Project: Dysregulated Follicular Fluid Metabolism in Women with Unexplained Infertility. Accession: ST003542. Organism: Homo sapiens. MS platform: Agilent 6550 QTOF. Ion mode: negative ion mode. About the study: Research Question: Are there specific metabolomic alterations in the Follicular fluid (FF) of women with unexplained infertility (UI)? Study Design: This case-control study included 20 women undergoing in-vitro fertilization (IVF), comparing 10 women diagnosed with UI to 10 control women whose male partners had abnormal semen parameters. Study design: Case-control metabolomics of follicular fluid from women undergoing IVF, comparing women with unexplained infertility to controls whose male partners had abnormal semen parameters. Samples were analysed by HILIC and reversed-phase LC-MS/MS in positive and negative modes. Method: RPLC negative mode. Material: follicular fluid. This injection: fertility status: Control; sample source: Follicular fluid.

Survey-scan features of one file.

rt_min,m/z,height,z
5.70,312.8316,8.7e2,-
5.70,168.8328,8.7e2,-
5.70,512.9943,7.2e2,-
5.70,196.9826,6.8e2,-
5.70,258.9901,6.2e2,-
5.70,202.9923,5.8e2,-
5.70,322.1741,5.8e2,-
5.70,488.9871,5.6e2,-
5.70,527.0074,5.3e2,-
5.70,519.0187,5.2e2,-
5.70,407.1637,4.9e2,-
5.70,140.9898,4.8e2,-
5.70,143.8779,4.8e2,-
5.70,232.9998,4.2e2,-
5.72,334.9844,9.7e2,-
5.72,302.9844,9.6e2,-
5.72,159.8417,9.0e2,-
5.72,394.9836,8.4e2,-
5.72,255.1566,7.9e2,-
5.72,344.9941,7.9e2,-
5.72,403.0057,6.7e2,-
5.72,444.9817,5.8e2,-
5.72,529.0028,5.4e2,-
5.72,474.9956,5.4e2,-
5.72,236.9799,5.3e2,-
5.72,110.9061,4.8e2,-
5.72,260.7837,4.7e2,-
5.72,442.0179,4.5e2,-
5.72,346.8869,3.7e2,-
5.72,409.0865,3.2e2,-
5.75,167.0172,1.2e3,-
5.75,362.9864,1.1e3,-
5.75,416.9932,8.7e2,-
5.75,634.2718,8.1e2,1
5.75,250.9914,7.5e2,-
5.75,392.9915,7.1e2,-
5.75,463.0184,6.6e2,-
5.75,419.0978,5.1e2,-
5.75,164.9890,4.5e2,-
5.79,316.9839,1.2e3,-
5.79,186.9991,1.1e3,-
5.79,134.0708,1.0e3,-
5.79,314.9827,8.7e2,-
5.79,364.9957,7.8e2,-
5.79,386.1677,6.8e2,-
5.79,284.9950,5.5e2,-
5.79,515.0017,5.4e2,-
5.81,169.1201,1.3e3,-
5.81,342.9825,1.2e3,-
5.81,443.2043,1.0e3,-
5.81,385.1977,9.7e2,-
5.81,376.9865,9.7e2,-
5.81,408.9871,9.2e2,-
5.81,310.9873,7.9e2,-
5.81,431.2049,6.5e2,-
5.81,386.1608,6.1e2,-
5.81,174.9190,6.1e2,-
5.81,178.0585,5.2e2,-
5.81,427.1977,3.6e2,-
5.81,561.0037,3.4e2,-
5.84,348.2121,1.8e3,-
5.84,132.8659,1.4e3,-
5.84,304.9815,1.4e3,-
5.84,354.9837,1.2e3,-
5.84,455.0012,1.1e3,-
5.84,429.1968,9.0e2,-
5.84,379.1174,8.9e2,-
5.84,386.9958,8.6e2,-
5.84,240.9873,7.0e2,-
5.84,200.9940,5.2e2,-
5.84,563.0089,4.1e2,-
5.84,266.8853,3.7e2,-
5.86,414.9865,1.0e3,-
5.86,365.1380,1.0e3,-
5.86,481.1967,8.2e2,-
5.86,477.0043,8.1e2,-
5.86,236.9748,5.5e2,-
5.86,226.9927,5.0e2,-
5.86,260.9849,4.8e2,-
5.90,266.9841,1.2e3,-
5.90,599.2445,6.1e2,-
5.90,477.0549,5.6e2,-
5.90,559.0155,5.5e2,-
5.90,232.9827,5.4e2,-
5.90,131.8851,5.1e2,-
5.91,264.9857,1.0e3,-
5.91,242.9822,1.0e3,-
5.91,240.9844,8.7e2,-
5.91,175.8369,7.9e2,-
5.91,405.1731,7.0e2,-
5.91,470.9856,6.5e2,-
5.91,208.9819,5.2e2,-
5.91,142.9900,4.5e2,-
5.95,381.1786,2.8e3,1
5.95,490.2355,1.6e3,-
5.95,383.1488,1.3e3,-
5.95,402.9918,8.4e2,-
5.95,423.0566,6.4e2,-
5.95,455.1233,5.9e2,-
5.95,384.1507,5.7e2,-
5.95,164.9255,5.1e2,-
5.98,547.1942,1.2e3,-
5.98,555.1451,1.2e3,1
5.98,253.1289,1.0e3,-
5.98,334.9832,8.9e2,-
5.98,452.9985,8.3e2,-
5.98,138.9188,6.7e2,-
5.98,266.1000,6.1e2,-
5.98,238.9912,5.6e2,-
5.98,176.9238,5.3e2,-
5.98,479.0516,5.2e2,-
5.98,535.0077,5.1e2,-
6.00,525.2112,1.8e3,1
6.00,316.9807,1.3e3,-
6.00,440.9906,9.8e2,-
6.00,292.9850,9.6e2,-
6.00,484.9999,8.7e2,-
6.00,173.8361,7.1e2,-
6.00,483.0694,7.1e2,-
6.00,260.9913,6.4e2,-
6.00,440.0159,5.9e2,-
6.00,417.2052,5.3e2,-
6.03,358.9900,1.2e3,-
6.03,453.1254,1.1e3,-
6.03,248.9887,8.6e2,-
6.03,502.9954,7.7e2,-
6.03,162.9972,7.0e2,-
6.03,549.1967,6.5e2,-
6.03,193.0839,6.0e2,-
6.03,131.8877,5.8e2,-
6.03,215.1613,5.1e2,-
6.03,443.2029,4.9e2,-
6.05,157.8604,1.4e3,-
6.05,267.1186,1.4e3,-
6.05,329.2282,1.1e3,-
6.05,179.8398,8.4e2,-
6.05,497.0204,7.7e2,-
6.05,253.0830,6.6e2,-
6.05,327.2132,5.0e2,-
6.05,514.2799,4.2e2,-
6.05,548.1989,3.8e2,-
6.09,253.1312,1.0e3,-
6.09,480.9983,9.3e2,-
6.09,464.2942,8.9e2,-
6.09,320.9856,8.4e2,-
6.09,225.8430,6.8e2,-
6.09,545.0023,6.2e2,-
6.09,186.8703,6.1e2,-
6.09,492.0428,5.9e2,-
6.09,175.8343,5.6e2,-
6.09,619.2849,5.1e2,-
6.09,172.9239,5.0e2,-
6.09,528.2127,3.9e2,-
6.11,187.8687,1.2e3,-
6.11,372.9902,1.1e3,-
6.11,398.9960,1.1e3,-
6.11,788.4584,9.0e2,-
6.11,157.8589,8.8e2,-
6.11,158.8919,8.7e2,-
6.11,220.8490,7.6e2,-
6.11,223.1310,6.7e2,-
6.11,236.9841,5.7e2,-
6.11,129.8892,5.3e2,-
6.15,310.8329,2.1e3,-
6.15,491.2416,2.0e3,-
6.15,267.1149,1.5e3,-
6.15,171.1321,1.1e3,-
6.15,451.0003,8.6e2,-
6.15,505.2551,8.0e2,-
6.15,699.2025,6.2e2,-
6.15,405.1618,5.8e2,-
6.15,350.1988,5.6e2,-
6.15,560.2735,5.5e2,-
6.15,583.2415,5.4e2,-
6.15,441.2043,5.2e2,-
6.15,176.9943,4.3e2,-
6.19,618.2744,1.6e3,-
6.19,170.8346,1.2e3,-
6.19,280.9876,1.1e3,-
6.19,284.9896,1.0e3,-
6.19,220.9818,9.7e2,-
6.19,515.0055,8.9e2,-
6.19,177.8414,8.4e2,-
6.19,383.1835,7.6e2,-
6.19,245.0881,7.1e2,-
6.19,190.9925,7.0e2,-
6.19,511.1718,6.6e2,-
6.19,490.0478,6.6e2,-
6.19,279.1548,5.3e2,-
6.19,500.2677,4.5e2,-
6.23,364.0478,2.4e3,-
6.23,239.1604,1.7e3,-
6.23,744.4135,1.5e3,1
6.23,392.9893,1.2e3,-
6.23,318.9891,1.1e3,-
6.23,366.1872,1.0e3,-
6.23,403.1603,9.9e2,-
6.23,436.9989,9.8e2,-
6.23,528.9901,7.5e2,-
6.27,308.8358,1.2e3,-
6.27,396.9812,1.2e3,-
6.27,312.8325,1.1e3,-
6.27,562.2847,1.0e3,-
6.27,294.9804,1.0e3,-
6.27,132.8661,1.0e3,-
6.27,488.9921,9.6e2,-
6.27,630.1337,9.6e2,-
6.27,372.1685,9.1e2,-
6.27,218.9854,8.5e2,-
6.27,404.9878,8.3e2,-
6.27,257.1709,7.7e2,-
6.27,518.9947,6.7e2,-
6.27,485.0670,6.4e2,-
6.27,225.8402,6.1e2,-
6.27,581.2553,6.0e2,-
6.27,709.0887,5.0e2,-
6.31,432.1459,2.3e3,-
6.31,649.1297,1.8e3,1
6.31,330.9805,1.5e3,-
6.31,382.9907,1.3e3,-
6.31,388.9868,1.2e3,-
6.31,115.9183,1.0e3,-
6.31,320.9813,9.7e2,-
6.31,248.9857,9.5e2,-
6.31,493.0027,8.7e2,-
6.31,495.0054,8.5e2,-
6.31,658.0833,8.2e2,-
6.31,607.1519,5.9e2,-
6.31,188.9955,5.3e2,-
6.31,694.0581,5.1e2,-
6.31,701.0673,4.8e2,-
6.31,406.9014,4.4e2,-
6.34,620.2884,2.8e3,1
6.34,643.1161,1.4e3,1
6.34,292.9809,1.4e3,-
6.34,354.9810,1.4e3,-
6.34,631.1276,1.3e3,-
6.34,630.1410,1.0e3,-
6.34,296.9903,9.2e2,-
6.34,628.1421,8.5e2,-
6.34,202.9922,8.2e2,-
6.34,312.9909,8.1e2,-
6.34,250.9896,7.5e2,-
6.34,543.0173,7.4e2,-
6.34,495.2188,7.3e2,-
6.34,428.1225,6.6e2,-
6.34,665.1039,6.1e2,-
6.34,660.0820,5.9e2,-
6.34,557.0025,5.5e2,-
6.34,118.0276,5.2e2,-
6.34,696.0535,4.5e2,-
6.38,136.8883,1.9e3,-
6.38,228.8618,1.2e3,-
6.38,444.9941,1.0e3,-
6.38,286.9856,1.0e3,-
6.38,246.9956,9.2e2,-
6.38,430.9976,9.2e2,-
6.38,527.0147,8.8e2,-
6.38,256.9829,8.7e2,-
6.38,545.0167,8.5e2,-
6.38,232.9852,7.8e2,-
6.38,194.8899,7.3e2,-
6.38,274.9857,6.3e2,-
6.38,622.3053,6.1e2,-
6.42,629.1294,2.5e3,-
6.42,577.2241,2.5e3,-
6.42,150.8812,2.0e3,-
6.42,400.9908,1.2e3,-
6.42,328.9795,1.2e3,-
6.42,282.9810,1.2e3,-
6.42,366.9894,1.1e3,-
6.42,489.0010,1.0e3,-
6.42,464.9971,1.0e3,-
6.42,442.9916,8.9e2,-
6.42,212.9950,7.0e2,-
6.42,471.1567,6.1e2,-
6.42,222.8460,5.8e2,-
6.42,178.8807,5.8e2,-
6.42,586.9991,5.7e2,-
6.42,579.0086,5.2e2,-
6.45,613.2174,2.2e3,-
6.45,449.1674,1.8e3,1
6.45,356.9835,1.3e3,-
6.45,192.9862,1.3e3,-
6.45,414.9941,1.2e3,-
6.45,264.9890,1.2e3,-
6.45,190.8879,9.1e2,-
6.45,522.9997,8.6e2,-
6.45,501.0299,8.4e2,-
6.45,276.9882,7.7e2,-
6.45,409.1560,7.3e2,-
6.45,230.8602,4.7e2,-
6.49,166.8300,2.4e3,-
6.49,440.9964,1.6e3,-
6.49,347.2114,1.3e3,-
6.49,408.9913,1.1e3,-
6.49,361.2310,1.0e3,-
6.49,438.9906,1.0e3,-
6.49,173.8377,8.7e2,-
6.49,460.9959,8.6e2,-
6.49,547.0067,8.5e2,-
6.49,288.9855,7.5e2,-
6.49,426.2123,7.3e2,-
6.49,383.0709,7.1e2,-
6.49,564.9984,7.0e2,-
6.49,511.2485,6.8e2,-
6.49,459.1325,5.8e2,-
6.49,140.9494,5.8e2,-
6.49,555.1440,5.6e2,-
6.52,354.9851,1.3e3,-
6.52,237.0868,1.1e3,-
6.52,412.9936,1.1e3,-
6.52,410.9921,1.1e3,-
6.52,352.9881,1.0e3,-
6.52,529.0060,8.7e2,-
6.52,395.1988,6.1e2,-
6.52,269.1230,5.9e2,-
6.52,551.1964,4.5e2,-
6.56,382.9963,1.3e3,-
6.56,187.0001,1.1e3,-
6.56,615.2190,9.7e2,-
6.56,614.2244,7.8e2,-
6.56,529.2118,7.5e2,-
6.56,431.1702,6.2e2,-
6.60,493.2369,2.5e3,-
6.60,487.0071,1.5e3,-
6.60,449.1615,1.3e3,-
6.60,386.9895,1.2e3,-
6.60,456.9966,1.2e3,-
6.60,294.9793,1.1e3,-
6.60,284.9842,8.1e2,-
6.60,440.0197,7.4e2,-
6.60,561.0048,6.8e2,-
6.60,128.9899,5.4e2,-
6.63,416.9922,1.5e3,-
6.63,455.0026,1.3e3,-
6.63,418.9930,1.2e3,-
6.63,233.1497,1.1e3,-
6.63,484.9985,1.1e3,-
6.63,242.9812,1.0e3,-
6.63,474.9990,9.7e2,-
6.63,506.9918,9.1e2,-
6.63,220.8479,6.0e2,-
6.67,358.9844,1.4e3,-
6.67,312.8317,1.2e3,-
6.67,314.9814,1.2e3,-
6.67,455.2218,1.1e3,-
6.67,449.3042,7.7e2,-
6.67,559.0141,7.2e2,-
6.67,141.8837,7.1e2,-
6.67,194.9852,6.5e2,-
6.67,381.1343,5.9e2,-
6.67,597.1311,5.5e2,-
6.71,342.9837,1.9e3,-
6.71,458.9938,1.2e3,-
6.71,148.8883,1.1e3,-
6.71,524.9987,1.1e3,-
6.71,347.2069,9.4e2,-
6.71,272.9866,9.1e2,-
6.71,624.3314,8.7e2,-
6.71,350.0274,7.0e2,-
6.71,210.9963,6.9e2,-
6.71,175.8368,6.3e2,-
6.71,165.8342,5.5e2,-
6.75,406.9896,1.7e3,-
6.75,398.9910,1.5e3,-
6.75,244.9833,1.2e3,-
6.75,508.9911,1.2e3,-
6.75,557.0104,9.5e2,-
6.75,141.8677,8.6e2,-
6.75,513.2591,8.4e2,-
6.75,409.1634,7.4e2,-
6.75,330.9187,7.1e2,-
6.75,327.2148,6.9e2,-
6.75,222.9966,6.9e2,-
6.78,370.9851,1.5e3,-
6.78,541.1816,1.4e3,-
6.78,328.9877,1.3e3,-
6.78,414.9876,1.3e3,-
6.78,302.9882,1.2e3,-
6.78,192.8866,1.2e3,-
6.78,338.9881,1.1e3,-
6.78,159.8434,1.1e3,-
6.78,551.0008,9.8e2,-
6.78,293.1704,8.3e2,-
6.78,495.2514,6.2e2,-
6.82,385.1948,2.3e3,-
6.82,318.9862,1.3e3,-
6.82,504.2103,1.1e3,-
6.82,156.9185,1.0e3,-
6.82,325.1973,9.3e2,-
6.82,663.2193,7.3e2,-
6.82,198.9985,7.2e2,-
6.82,131.8864,6.7e2,-
6.82,200.9949,6.4e2,-
6.82,196.9812,5.7e2,-
6.82,168.9905,5.4e2,-
6.86,499.2759,2.7e3,-
6.86,464.2944,2.4e3,-
6.86,481.1680,2.0e3,-
